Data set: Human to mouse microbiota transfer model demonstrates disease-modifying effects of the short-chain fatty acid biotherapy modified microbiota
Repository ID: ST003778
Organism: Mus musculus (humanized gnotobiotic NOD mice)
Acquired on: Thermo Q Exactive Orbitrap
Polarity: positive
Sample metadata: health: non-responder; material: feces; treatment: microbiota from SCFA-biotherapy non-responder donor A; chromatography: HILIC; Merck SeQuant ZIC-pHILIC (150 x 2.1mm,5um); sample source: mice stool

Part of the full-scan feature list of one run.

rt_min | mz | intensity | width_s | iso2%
8.11 | 154.0615 | 1.1e6 | 11 | -
8.11 | 192.1388 | 1.1e6 | 23 | -
8.13 | 223.1083 | 4.5e6 | 34 | -
8.13 | 216.0874 | 4.4e6 | 41 | -
8.13 | 214.0714 | 2.2e6 | 33 | -
8.13 | 290.1722 | 2.1e6 | 27 | -
8.13 | 298.1654 | 1.6e6 | 18 | -
8.13 | 249.0964 | 1.6e6 | 16 | -
8.13 | 257.1017 | 1.4e6 | 34 | -
8.13 | 176.0711 | 1.1e6 | 14 | -
8.13 | 421.1615 | 1.1e6 | 10 | -
8.14 | 377.1710 | 4.7e6 | 15 | -
8.14 | 236.1285 | 2.2e6 | 58 | -
8.14 | 358.1492 | 2.1e6 | 61 | -
8.14 | 246.0875 | 2.1e6 | 15 | -
8.14 | 316.1189 | 1.5e6 | 31 | -
8.14 | 396.2244 | 1.5e6 | 16 | -
8.14 | 208.1083 | 1.4e6 | 16 | -
8.16 | 171.0850 | 2.2e6 | 34 | -
8.16 | 168.1024 | 1.4e6 | 19 | -
8.16 | 194.0455 | 1.1e6 | 13 | -
8.17 | 228.1348 | 3.3e6 | 14 | -
8.19 | 228.0984 | 4.5e6 | 13 | -
8.19 | 330.1677 | 1.9e6 | 15 | -
8.19 | 304.1654 | 1.1e6 | 4 | -
8.19 | 214.1276 | 1.1e6 | 14 | -
8.19 | 260.0785 | 1.1e6 | 18 | -
8.20 | 313.1190 | 4.6e6 | 16 | -
8.20 | 259.1291 | 3.6e6 | 18 | -
8.20 | 221.0952 | 2.7e6 | 36 | -
8.20 | 617.4060 | 1.8e6 | 24 | -
8.20 | 423.1777 | 1.6e6 | 63 | -
8.20 | 259.1657 | 1.4e6 | 19 | -
8.20 | 217.1188 | 1.4e6 | 66 | -
8.20 | 187.0719 | 1.3e6 | 15 | -
8.20 | 274.0923 | 1.2e6 | 12 | -
8.20 | 247.1085 | 1.2e6 | 7 | -
8.20 | 202.0871 | 1.2e6 | 17 | -
8.22 | 377.1457 | 1.9e6 | 17 | -
8.22 | 204.0663 | 1.5e6 | 14 | -
8.22 | 364.1596 | 1.4e6 | 44 | -
8.22 | 167.0821 | 1.3e6 | 29 | -
8.22 | 302.1373 | 1.1e6 | 11 | -
8.23 | 156.0659 | 2.3e6 | 21 | -
8.23 | 373.1734 | 1.2e6 | 12 | -
8.23 | 247.1292 | 1.2e6 | 15 | -
8.23 | 144.9826 | 1.2e6 | 44 | -
8.23 | 183.0851 | 1.1e6 | 6 | -
8.23 | 243.1070 | 1.1e6 | 10 | -
8.25 | 407.2660 | 3.6e6 | 27 | -
8.25 | 259.0755 | 1.8e6 | 24 | -
8.25 | 186.0962 | 1.6e6 | 15 | -
8.25 | 350.1437 | 1.1e6 | 21 | -
8.25 | 371.1966 | 1.1e6 | 12 | -
8.26 | 224.1400 | 4.0e6 | 25 | -
8.26 | 220.0983 | 2.7e6 | 16 | -
8.26 | 263.1397 | 1.7e6 | 22 | -
8.26 | 220.1376 | 1.5e6 | 29 | -
8.26 | 399.1776 | 1.3e6 | 9 | -
8.26 | 335.1731 | 1.1e6 | 12 | -
8.26 | 376.2486 | 1.0e6 | 9 | -
8.28 | 264.1454 | 1.8e6 | 21 | -
8.29 | 133.0975 | 1.6e6 | 13 | -
8.29 | 397.1626 | 1.6e6 | 55 | -
8.31 | 344.1333 | 2.7e6 | 55 | -
8.31 | 255.1072 | 2.6e6 | 31 | -
8.31 | 287.0708 | 1.3e6 | 9 | -
8.32 | 159.0657 | 1.3e6 | 18 | -
8.32 | 226.1190 | 1.2e6 | 29 | -
8.32 | 246.1130 | 1.1e6 | 23 | -
8.32 | 598.1772 | 1.1e6 | 20 | -
8.32 | 345.1661 | 1.1e6 | 15 | -
8.34 | 352.1994 | 3.2e6 | 17 | -
8.34 | 218.0930 | 2.9e6 | 16 | -
8.34 | 506.3083 | 2.4e6 | 20 | -
8.34 | 222.0987 | 2.2e6 | 24 | -
8.34 | 151.0394 | 1.5e6 | 16 | -
8.34 | 240.1348 | 1.4e6 | 18 | -
8.34 | 373.2336 | 1.1e6 | 47 | -
8.34 | 261.1645 | 1.0e6 | 22 | -
8.35 | 282.1334 | 5.3e6 | 59 | -
8.35 | 200.1036 | 2.5e6 | 15 | -
8.35 | 201.0765 | 1.6e6 | 21 | -
8.35 | 187.0608 | 1.3e6 | 23 | -
8.35 | 317.1366 | 1.1e6 | 20 | -
8.35 | 291.1075 | 1.1e6 | 27 | -
8.35 | 226.0826 | 1.1e6 | 29 | -
8.37 | 278.1607 | 2.6e6 | 37 | -
8.37 | 300.1063 | 2.2e6 | 46 | -
8.38 | 246.1340 | 4.1e6 | 44 | -
8.38 | 286.1274 | 3.9e6 | 63 | -
8.38 | 311.1035 | 3.7e6 | 16 | -
8.38 | 280.1401 | 2.7e6 | 48 | -
8.38 | 182.1182 | 2.0e6 | 14 | -
8.38 | 253.6585 | 1.6e6 | 20 | -
8.40 | 178.1076 | 3.3e6 | 15 | -
8.40 | 294.1190 | 1.4e6 | 40 | -
8.40 | 380.1932 | 1.3e6 | 18 | -
8.40 | 402.1762 | 1.2e6 | 33 | -
8.40 | 141.0550 | 1.2e6 | 11 | -
8.40 | 262.0938 | 1.1e6 | 25 | -
8.40 | 319.2025 | 1.1e6 | 14 | -
8.41 | 217.0708 | 2.2e6 | 34 | -
8.41 | 274.1411 | 2.2e6 | 15 | -
8.43 | 298.1414 | 2.4e6 | 17 | -
8.43 | 289.1399 | 2.1e6 | 25 | -
8.43 | 331.1296 | 1.7e6 | 33 | -
8.43 | 865.4852 | 1.5e6 | 19 | -
8.43 | 319.1498 | 1.1e6 | 13 | -
8.43 | 189.0958 | 1.1e6 | 15 | -
8.44 | 268.1540 | 2.9e6 | 20 | -
8.44 | 238.0828 | 2.3e6 | 15 | -
8.44 | 306.0978 | 1.2e6 | 57 | -
8.46 | 284.1122 | 4.5e6 | 72 | -
8.46 | 401.2877 | 3.6e6 | 34 | -
8.46 | 336.1573 | 3.0e6 | 24 | -
8.46 | 177.0763 | 2.2e6 | 14 | -
8.46 | 157.0864 | 2.0e6 | 21 | -
8.46 | 195.0861 | 1.7e6 | 22 | -
8.46 | 219.1062 | 1.1e6 | 18 | -
8.47 | 152.0710 | 4.0e6 | 18 | -
8.47 | 241.1182 | 3.2e6 | 42 | -
8.47 | 209.0564 | 2.7e6 | 14 | -
8.47 | 433.1346 | 2.5e6 | 22 | -
8.47 | 342.1191 | 2.2e6 | 59 | -
8.47 | 143.0819 | 1.1e6 | 20 | -
8.49 | 256.0649 | 3.0e6 | 28 | -
8.49 | 187.1448 | 1.6e6 | 46 | -
8.49 | 317.1831 | 1.3e6 | 27 | -
8.49 | 361.1718 | 1.1e6 | 31 | -
8.50 | 243.0869 | 5.0e6 | 25 | -
8.50 | 184.0974 | 4.6e6 | 19 | -
8.50 | 505.2960 | 2.7e6 | 24 | -
8.50 | 166.0504 | 2.1e6 | 16 | -
8.50 | 417.2712 | 1.7e6 | 30 | -
8.50 | 131.0706 | 1.4e6 | 37 | -
8.52 | 258.1090 | 2.1e6 | 20 | -
8.52 | 201.1480 | 1.7e6 | 25 | -
8.52 | 332.1983 | 1.1e6 | 12 | -
8.52 | 355.1027 | 1.1e6 | 24 | -
8.54 | 154.0867 | 1.5e6 | 34 | -
8.54 | 325.1545 | 1.1e6 | 7 | -
8.55 | 222.0879 | 4.4e6 | 36 | -
8.55 | 337.1531 | 2.4e6 | 24 | -
8.55 | 343.1568 | 1.9e6 | 33 | -
8.55 | 354.1554 | 1.1e6 | 34 | -
8.55 | 353.1358 | 1.1e6 | 15 | -
8.55 | 112.0759 | 1.0e6 | 24 | -
8.57 | 328.1378 | 5.0e6 | 79 | -
8.57 | 250.0938 | 2.2e6 | 16 | -
8.58 | 219.0977 | 1.7e6 | 45 | -
8.58 | 287.1607 | 1.6e6 | 40 | -
8.58 | 129.0550 | 1.4e6 | 50 | -
8.58 | 406.1712 | 1.3e6 | 40 | -
8.58 | 309.1085 | 1.3e6 | 9 | -
8.58 | 338.1828 | 1.2e6 | 15 | -
8.58 | 458.3346 | 1.2e6 | 29 | -
8.58 | 302.1601 | 1.1e6 | 24 | -
8.60 | 308.1618 | 3.9e6 | 16 | -
8.60 | 268.1295 | 2.4e6 | 17 | -
8.60 | 324.1586 | 2.1e6 | 51 | -
8.61 | 290.1370 | 2.4e6 | 19 | -
8.61 | 335.1244 | 1.5e6 | 45 | -
8.61 | 257.1235 | 1.4e6 | 8 | -
8.61 | 315.1707 | 1.2e6 | 16 | -
8.61 | 205.0980 | 1.1e6 | 31 | -
8.63 | 367.1572 | 3.2e6 | 19 | -
8.63 | 231.1342 | 2.2e6 | 42 | -
8.63 | 418.1713 | 1.6e6 | 15 | -
8.63 | 255.0979 | 1.5e6 | 16 | -
8.63 | 250.1188 | 1.5e6 | 24 | -
8.63 | 407.1922 | 1.4e6 | 25 | -
8.63 | 365.1361 | 1.2e6 | 46 | -
8.63 | 375.1546 | 1.1e6 | 18 | -
8.64 | 245.0595 | 3.9e6 | 17 | -
8.64 | 289.1183 | 2.7e6 | 17 | -
8.64 | 376.1955 | 2.5e6 | 14 | -
8.64 | 201.1240 | 1.2e6 | 52 | -
8.64 | 245.1134 | 1.1e6 | 38 | -
8.66 | 134.0815 | 5.1e6 | 16 | -
8.66 | 98.0601 | 4.0e6 | 16 | -
8.66 | 170.0926 | 3.2e6 | 15 | -
8.66 | 397.1714 | 1.4e6 | 19 | -
8.66 | 380.1554 | 1.2e6 | 67 | -
8.66 | 341.2635 | 1.1e6 | 12 | -
8.67 | 276.1448 | 4.5e6 | 44 | -
8.67 | 216.0984 | 3.8e6 | 16 | -
8.67 | 203.0923 | 2.6e6 | 30 | -
8.67 | 353.1707 | 2.2e6 | 29 | -
8.67 | 218.0487 | 1.6e6 | 9 | -
8.67 | 238.1289 | 1.4e6 | 24 | -
8.67 | 351.1761 | 1.3e6 | 17 | -
8.67 | 331.1501 | 1.2e6 | 6 | -
8.67 | 429.1659 | 1.1e6 | 24 | -
8.67 | 118.0865 | 1.1e6 | 50 | -
8.69 | 179.0821 | 3.9e6 | 17 | -
8.69 | 283.0797 | 1.6e6 | 46 | -
8.69 | 164.0923 | 1.6e6 | 15 | -
8.69 | 139.0393 | 1.3e6 | 17 | -
8.69 | 359.1602 | 1.3e6 | 24 | -
8.69 | 196.1082 | 1.2e6 | 15 | -
8.70 | 284.1488 | 3.8e6 | 52 | -
8.70 | 334.1496 | 2.0e6 | 60 | -
8.70 | 374.2846 | 1.5e6 | 46 | -
8.72 | 158.0922 | 3.5e6 | 12 | -
8.72 | 865.9847 | 1.3e6 | 21 | -
8.73 | 280.1550 | 1.9e6 | 15 | -
8.73 | 273.1168 | 1.3e6 | 23 | -
8.73 | 283.1655 | 1.3e6 | 27 | -
8.75 | 199.1084 | 4.9e6 | 15 | -
8.75 | 362.1818 | 3.3e6 | 33 | -
8.75 | 216.0697 | 2.6e6 | 13 | -
8.75 | 173.0928 | 1.4e6 | 42 | -
8.75 | 317.0812 | 1.3e6 | 12 | -
8.76 | 188.0382 | 1.5e6 | 15 | -
8.76 | 190.0718 | 1.2e6 | 36 | -
8.76 | 181.0978 | 1.1e6 | 31 | -
8.78 | 289.0926 | 4.8e6 | 79 | -
8.78 | 197.1292 | 2.1e6 | 18 | -
8.78 | 344.1983 | 1.8e6 | 15 | -
8.78 | 168.1024 | 1.7e6 | 18 | -
8.78 | 251.1395 | 1.3e6 | 73 | -
8.78 | 317.1834 | 1.1e6 | 9 | -
8.79 | 503.2800 | 2.0e6 | 17 | -
8.79 | 126.0917 | 1.5e6 | 24 | -
8.79 | 317.1349 | 1.2e6 | 20 | -
8.79 | 313.1766 | 1.1e6 | 19 | -
8.79 | 203.0558 | 1.1e6 | 11 | -
8.81 | 229.0984 | 2.5e6 | 19 | -
8.81 | 334.1767 | 1.2e6 | 22 | -
8.81 | 123.0444 | 1.1e6 | 40 | -
8.82 | 202.1080 | 4.9e6 | 81 | -
8.82 | 246.1455 | 4.4e6 | 44 | -
8.82 | 278.1247 | 4.3e6 | 48 | -
8.82 | 281.0775 | 3.0e6 | 27 | -
8.82 | 382.1139 | 2.4e6 | 23 | -
8.82 | 310.1773 | 1.5e6 | 31 | -
8.82 | 320.1134 | 1.3e6 | 84 | -
8.82 | 448.2176 | 1.3e6 | 15 | -
8.82 | 465.1888 | 1.2e6 | 42 | -
8.84 | 435.2361 | 3.7e6 | 22 | -
8.84 | 215.1394 | 3.7e6 | 47 | -
8.84 | 396.1672 | 1.5e6 | 14 | -
8.84 | 204.0444 | 1.4e6 | 14 | -
8.84 | 244.0985 | 1.3e6 | 16 | -
8.84 | 207.0660 | 1.1e6 | 39 | -
8.85 | 410.1297 | 2.7e6 | 19 | -
8.85 | 343.1516 | 2.1e6 | 38 | -
8.85 | 335.1607 | 1.0e6 | 46 | -
8.87 | 239.1124 | 1.4e6 | 18 | -
8.87 | 451.1682 | 1.1e6 | 18 | -
8.88 | 211.1082 | 2.4e6 | 92 | -
8.88 | 185.0815 | 1.2e6 | 77 | -
8.88 | 385.1403 | 1.2e6 | 15 | -
8.90 | 507.2568 | 1.2e6 | 30 | -
8.91 | 238.0938 | 2.4e6 | 18 | -
8.93 | 204.0873 | 4.9e6 | 17 | -
8.93 | 300.1207 | 4.6e6 | 17 | -
8.93 | 192.0775 | 1.4e6 | 15 | -
8.94 | 301.1392 | 2.6e6 | 47 | -
8.94 | 136.0761 | 2.1e6 | 15 | -
8.94 | 399.1771 | 1.7e6 | 33 | -
8.94 | 465.2715 | 1.6e6 | 24 | -
8.94 | 252.1439 | 1.2e6 | 30 | -
8.96 | 330.1185 | 2.8e6 | 25 | -
8.96 | 260.0924 | 2.7e6 | 18 | -
8.96 | 288.1238 | 2.4e6 | 19 | -
8.97 | 279.0956 | 2.0e6 | 19 | -
8.97 | 149.0813 | 1.3e6 | 17 | -
8.97 | 246.1237 | 1.2e6 | 18 | -
8.99 | 332.1715 | 2.3e6 | 24 | -
8.99 | 185.0927 | 2.3e6 | 26 | -
8.99 | 307.1029 | 2.2e6 | 27 | -
9.00 | 209.1025 | 2.6e6 | 35 | -
9.00 | 333.1446 | 1.9e6 | 23 | -
9.00 | 192.1025 | 1.3e6 | 20 | -
9.00 | 360.1289 | 1.2e6 | 73 | -
9.00 | 614.3869 | 1.0e6 | 15 | -
9.02 | 203.1030 | 2.3e6 | 38 | -
9.02 | 178.0869 | 1.5e6 | 18 | -
9.02 | 232.0819 | 1.5e6 | 25 | -
9.02 | 132.0659 | 1.1e6 | 27 | -
9.03 | 234.0771 | 5.0e6 | 34 | -
9.03 | 231.1137 | 2.2e6 | 20 | -
9.03 | 143.0819 | 1.6e6 | 15 | -
9.03 | 315.6862 | 1.5e6 | 18 | -
9.03 | 255.1454 | 1.5e6 | 35 | -
9.05 | 99.0555 | 3.1e6 | 14 | -
9.05 | 240.1349 | 1.6e6 | 15 | -
9.05 | 166.1079 | 1.6e6 | 17 | -
9.05 | 380.1813 | 1.2e6 | 19 | -
9.05 | 144.9826 | 1.1e6 | 29 | -
9.05 | 330.1823 | 1.1e6 | 15 | -
9.06 | 230.0484 | 2.6e6 | 15 | -
9.06 | 376.1599 | 2.5e6 | 41 | -
9.06 | 296.1621 | 1.9e6 | 19 | -
9.06 | 289.2127 | 1.9e6 | 18 | -
9.08 | 316.1387 | 3.9e6 | 52 | -
9.08 | 191.0821 | 2.0e6 | 16 | -
9.08 | 393.2500 | 1.6e6 | 20 | -
9.08 | 382.2086 | 1.3e6 | 18 | -
9.09 | 357.1822 | 1.5e6 | 18 | -
9.09 | 468.1859 | 1.2e6 | 13 | -
9.11 | 117.0548 | 3.3e6 | 30 | -
9.11 | 210.0878 | 2.0e6 | 15 | -
9.11 | 421.1612 | 1.3e6 | 42 | -
9.11 | 220.0823 | 1.1e6 | 15 | -
9.12 | 308.1976 | 3.7e6 | 27 | -
9.12 | 234.1341 | 3.2e6 | 63 | -
9.12 | 397.1621 | 1.3e6 | 17 | -
9.14 | 226.1289 | 5.2e6 | 24 | -
9.14 | 253.1553 | 3.0e6 | 15 | -
9.14 | 349.1607 | 2.6e6 | 34 | -
9.14 | 173.0813 | 2.1e6 | 22 | -
9.14 | 332.1599 | 1.6e6 | 12 | -
9.14 | 159.0769 | 1.5e6 | 23 | -
9.14 | 298.1476 | 1.4e6 | 20 | -
9.14 | 168.1024 | 1.2e6 | 19 | -
9.15 | 274.1292 | 4.9e6 | 52 | -
9.15 | 210.1132 | 3.5e6 | 28 | -
9.15 | 351.1550 | 2.9e6 | 30 | -
9.15 | 391.2375 | 2.1e6 | 28 | -
9.15 | 208.0835 | 2.1e6 | 22 | -
9.15 | 114.0552 | 1.6e6 | 20 | -
9.15 | 201.0874 | 1.5e6 | 30 | -
9.15 | 297.1813 | 1.2e6 | 21 | -
9.15 | 199.0609 | 1.1e6 | 16 | -
9.17 | 239.1395 | 4.0e6 | 22 | -
9.17 | 327.1540 | 2.8e6 | 35 | -
9.17 | 369.1654 | 2.5e6 | 25 | -
9.17 | 293.1863 | 1.5e6 | 14 | -
9.17 | 232.0880 | 1.2e6 | 13 | -
9.17 | 362.2071 | 1.1e6 | 26 | -
9.19 | 284.1256 | 4.3e6 | 54 | -
9.19 | 186.1244 | 2.1e6 | 17 | -
9.20 | 264.1225 | 1.9e6 | 21 | -
9.20 | 180.0753 | 1.6e6 | 5 | -
9.20 | 271.1008 | 1.4e6 | 13 | -
9.20 | 277.0859 | 1.3e6 | 34 | -
9.20 | 726.4512 | 1.2e6 | 20 | -
9.22 | 338.1226 | 3.0e6 | 63 | -
9.22 | 359.1977 | 1.8e6 | 13 | -
9.22 | 182.1083 | 1.4e6 | 15 | -
9.22 | 444.3187 | 1.4e6 | 25 | -
9.22 | 441.1955 | 1.2e6 | 10 | -
9.22 | 180.0891 | 1.0e6 | 5 | -
9.22 | 317.1701 | 1.0e6 | 8 | -
9.23 | 220.1085 | 2.1e6 | 31 | -
9.23 | 180.0860 | 1.8e6 | 13 | -
9.23 | 338.1716 | 1.8e6 | 12 | -
9.23 | 285.1443 | 1.2e6 | 22 | -
9.23 | 423.1769 | 1.1e6 | 14 | -
9.23 | 362.1234 | 1.1e6 | 31 | -
9.25 | 400.1599 | 2.0e6 | 29 | -
9.25 | 241.1012 | 1.9e6 | 14 | -
9.25 | 305.1500 | 1.4e6 | 45 | -
9.26 | 349.1400 | 2.7e6 | 26 | -
9.26 | 387.2718 | 2.5e6 | 28 | -
9.26 | 213.0875 | 2.1e6 | 16 | -
9.26 | 215.1388 | 2.1e6 | 15 | -
9.26 | 146.0603 | 1.8e6 | 16 | -
9.26 | 225.0872 | 1.7e6 | 46 | -
9.26 | 150.1129 | 1.6e6 | 13 | -
9.26 | 155.0707 | 1.5e6 | 33 | -
9.26 | 210.1236 | 1.1e6 | 12 | -
9.26 | 176.0712 | 1.0e6 | 14 | -
9.28 | 322.1437 | 5.2e6 | 16 | -
9.28 | 286.1076 | 4.0e6 | 16 | -
9.28 | 217.1081 | 3.5e6 | 28 | -
9.28 | 252.1084 | 3.2e6 | 22 | -
9.28 | 269.1496 | 2.7e6 | 15 | -
9.28 | 212.1287 | 2.3e6 | 15 | -
9.28 | 215.0691 | 2.1e6 | 6 | -
9.28 | 257.1498 | 2.1e6 | 15 | -
9.28 | 293.1121 | 1.9e6 | 30 | -
9.28 | 263.1026 | 1.4e6 | 43 | -
9.29 | 208.1184 | 3.6e6 | 17 | -
9.29 | 216.0698 | 3.0e6 | 15 | -
9.29 | 293.1500 | 2.7e6 | 17 | -
9.29 | 336.1922 | 2.4e6 | 25 | -
9.29 | 218.0927 | 2.3e6 | 17 | -
9.29 | 275.0754 | 1.7e6 | 17 | -
9.29 | 367.1504 | 1.5e6 | 39 | -
9.29 | 232.0611 | 1.3e6 | 14 | -
9.31 | 286.1422 | 3.2e6 | 15 | -
9.31 | 99.0442 | 2.3e6 | 19 | -
9.31 | 218.0817 | 2.0e6 | 18 | -
9.31 | 336.1283 | 1.1e6 | 51 | -
9.32 | 208.0645 | 5.2e6 | 41 | -
9.32 | 282.1199 | 4.5e6 | 28 | -
9.32 | 253.0934 | 3.1e6 | 16 | -
9.32 | 382.1498 | 1.7e6 | 20 | -
9.32 | 586.3930 | 1.3e6 | 21 | -
9.32 | 177.0333 | 1.0e6 | 7 | -
9.34 | 172.1085 | 3.7e6 | 17 | -
9.34 | 409.1727 | 2.4e6 | 16 | -
9.34 | 334.1291 | 2.4e6 | 23 | -
9.34 | 354.2025 | 2.3e6 | 25 | -
9.34 | 276.1589 | 1.8e6 | 15 | -
9.34 | 616.1873 | 1.3e6 | 55 | -
